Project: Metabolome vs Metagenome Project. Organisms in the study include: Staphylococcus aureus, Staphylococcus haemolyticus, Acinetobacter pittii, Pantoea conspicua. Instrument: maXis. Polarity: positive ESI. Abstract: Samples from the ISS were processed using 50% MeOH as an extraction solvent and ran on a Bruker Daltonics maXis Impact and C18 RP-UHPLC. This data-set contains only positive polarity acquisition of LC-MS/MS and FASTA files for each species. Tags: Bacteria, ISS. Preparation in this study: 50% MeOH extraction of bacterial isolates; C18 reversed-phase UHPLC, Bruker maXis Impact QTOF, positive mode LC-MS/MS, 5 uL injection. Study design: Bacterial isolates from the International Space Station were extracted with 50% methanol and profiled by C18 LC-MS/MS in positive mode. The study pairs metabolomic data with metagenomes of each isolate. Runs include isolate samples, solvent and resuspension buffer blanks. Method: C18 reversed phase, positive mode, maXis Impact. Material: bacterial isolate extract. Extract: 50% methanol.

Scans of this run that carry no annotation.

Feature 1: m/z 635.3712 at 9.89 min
Strong [>25%] at m/z 635.370.
Medium [5-25%] at m/z 146.073, 351.190, 364.212, 380.195, 389.206, 474.009, 486.257, 509.244, 633.352.

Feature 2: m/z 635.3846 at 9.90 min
Strong [>25%] at m/z 635.386.
Medium [5-25%] at m/z 295.162, 438.743, 509.257.
Weak [<5%] at m/z 333.200, 352.197, 363.224, 437.223, 510.252, 576.308.

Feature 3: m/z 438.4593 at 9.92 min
Strong [>25%] at m/z 438.459.
Medium [5-25%] at m/z 140.052, 162.017, 209.825, 270.299, 310.161, 341.212, 367.148, 395.202, 436.235.

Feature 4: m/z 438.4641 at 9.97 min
Strong [>25%] at m/z 438.467.
Medium [5-25%] at m/z 80.940, 93.063, 136.049, 173.015, 175.005, 186.172, 187.213, 204.055, 265.135.

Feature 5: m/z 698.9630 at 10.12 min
Strong [>25%] at m/z 380.233, 467.294, 554.346, 613.401, 698.965.
Medium [5-25%] at m/z 175.131, 330.183, 416.368, 583.351, 697.383.

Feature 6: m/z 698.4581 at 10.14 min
Strong [>25%] at m/z 168.103, 698.458.
Medium [5-25%] at m/z 117.086, 352.806, 388.231, 409.249, 447.273, 505.315, 524.477, 583.370.

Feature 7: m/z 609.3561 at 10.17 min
Strong [>25%] at m/z 609.348.
Medium [5-25%] at m/z 80.937, 117.077, 184.869, 193.140, 273.038, 427.131, 429.286, 437.147, 516.278.

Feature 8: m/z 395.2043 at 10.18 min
Strong [>25%] at m/z 134.084, 141.066, 172.153, 186.165, 256.235, 279.097, 349.200, 379.281, 393.174, 395.200.

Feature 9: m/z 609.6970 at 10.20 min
Strong [>25%] at m/z 609.693.
Medium [5-25%] at m/z 84.073, 173.090, 198.144, 273.190, 385.309, 458.750, 574.839, 607.369, 607.455.

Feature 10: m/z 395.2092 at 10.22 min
Strong [>25%] at m/z 119.076, 144.124, 144.144, 149.120, 172.159, 172.973, 232.113, 283.203, 284.264, 379.284.

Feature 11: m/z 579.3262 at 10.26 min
Strong [>25%] at m/z 577.339, 579.324.
Medium [5-25%] at m/z 80.943, 90.976, 101.096, 140.063, 208.168, 255.045, 312.097, 576.392.

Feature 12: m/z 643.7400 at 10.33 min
Strong [>25%] at m/z 643.741.
Medium [5-25%] at m/z 225.080, 238.811, 331.201, 380.230, 467.287, 488.292, 489.305, 491.290, 497.310.
